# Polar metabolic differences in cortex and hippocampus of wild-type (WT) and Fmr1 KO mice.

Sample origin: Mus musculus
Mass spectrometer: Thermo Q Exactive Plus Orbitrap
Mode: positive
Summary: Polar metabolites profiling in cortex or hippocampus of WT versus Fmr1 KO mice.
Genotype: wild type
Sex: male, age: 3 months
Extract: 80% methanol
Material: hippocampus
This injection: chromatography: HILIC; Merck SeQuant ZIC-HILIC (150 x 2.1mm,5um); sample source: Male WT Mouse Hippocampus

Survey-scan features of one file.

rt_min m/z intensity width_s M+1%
9.32 205.082 3.0e5 17 -
9.32 213.016 1.9e5 16 -
9.32 82.014 1.7e5 26 -
9.32 416.071 1.6e5 7 -
9.32 140.011 8.5e4 10 -
9.34 192.032 5.8e5 26 -
9.34 191.066 2.6e5 22 -
9.34 466.062 2.5e5 10 -
9.34 171.005 2.2e5 14 -
9.34 749.107 9.4e4 10 -
9.37 758.980 1.7e5 9 -
9.37 775.994 1.3e5 12 -
9.39 262.103 4.4e5 26 -
9.39 746.222 2.0e5 10 -
9.39 723.126 1.6e5 30 -
9.39 259.129 9.0e4 9 -
9.42 759.080 4.4e5 10 -
9.42 220.004 2.8e5 19 -
9.42 343.012 1.5e5 13 -
9.42 371.036 1.4e5 19 -
9.44 162.112 5.9e5 6 -
9.44 164.008 4.6e5 23 -
9.44 148.071 2.9e5 17 -
9.44 843.476 2.8e5 29 -
9.44 723.030 1.9e5 24 -
9.44 175.083 1.6e5 16 -
9.44 893.037 1.3e5 7 -
9.44 124.087 8.8e4 16 -
9.46 799.032 2.7e5 27 -
9.46 843.592 2.1e5 17 -
9.46 284.197 1.1e5 20 -
9.46 72.045 8.1e4 13 -
9.46 89.071 7.3e4 12 -
9.49 759.282 2.6e5 27 -
9.49 305.027 2.0e5 17 -
9.49 893.154 1.9e5 13 -
9.49 893.094 1.9e5 13 -
9.49 330.129 1.6e5 20 -
9.49 120.966 1.2e5 17 -
9.49 631.093 1.2e5 6 -
9.49 101.060 1.0e5 10 -
9.49 233.067 8.7e4 14 -
9.51 798.981 3.0e5 7 -
9.51 424.064 2.8e5 14 -
9.54 235.092 3.5e5 20 -
9.54 759.231 2.2e5 12 -
9.54 723.269 1.5e5 17 -
9.54 142.022 1.3e5 11 -
9.54 384.115 1.3e5 13 -
9.54 187.071 1.2e5 16 -
9.54 142.032 1.1e5 9 -
9.54 212.086 7.7e4 9 -
9.56 465.078 1.6e5 16 -
9.56 299.970 1.5e5 13 -
9.56 589.029 1.0e5 9 -
9.56 308.073 8.8e4 23 -
9.56 171.138 8.6e4 16 -
9.58 247.129 7.8e5 17 12
9.58 338.076 5.2e5 16 -
9.58 276.084 2.3e5 16 -
9.58 545.987 1.7e5 10 -
9.58 372.045 1.2e5 10 -
9.58 379.936 1.1e5 13 -
9.58 230.102 9.1e4 9 -
9.58 162.022 8.9e4 32 -
9.58 293.098 6.5e4 16 -
9.61 384.150 3.3e5 17 -
9.61 746.467 2.0e5 13 -
9.61 241.049 1.9e5 22 -
9.63 502.945 2.2e5 13 -
9.66 144.102 4.1e5 29 -
9.66 221.077 2.2e5 17 -
9.66 892.800 1.1e5 14 -
9.66 722.981 1.1e5 16 -
9.68 162.112 5.0e5 6 -
9.68 203.007 1.4e5 23 -
9.68 209.059 7.3e4 9 -
9.70 176.962 6.4e5 26 -
9.70 459.903 4.1e5 13 -
9.70 217.082 2.0e5 19 -
9.70 84.081 1.0e5 26 -
9.73 146.980 6.1e5 16 -
9.73 256.928 4.1e5 17 -
9.73 105.954 1.2e5 13 -
9.75 285.121 6.5e5 29 -
9.75 416.860 6.3e5 13 -
9.75 268.103 3.7e5 23 -
9.75 336.894 3.5e5 17 -
9.75 702.448 2.0e5 6 -
9.75 248.088 1.8e5 29 -
9.75 288.084 8.5e4 6 -
9.78 109.029 2.6e5 17 -
9.78 219.134 8.8e4 10 -
9.80 672.038 3.0e5 13 -
9.80 306.095 1.5e5 20 -
9.80 438.842 1.3e5 9 -
9.82 672.124 1.9e5 10 -
9.82 134.027 1.6e5 16 -
9.82 158.951 1.3e5 19 -
9.85 216.087 5.0e5 19 -
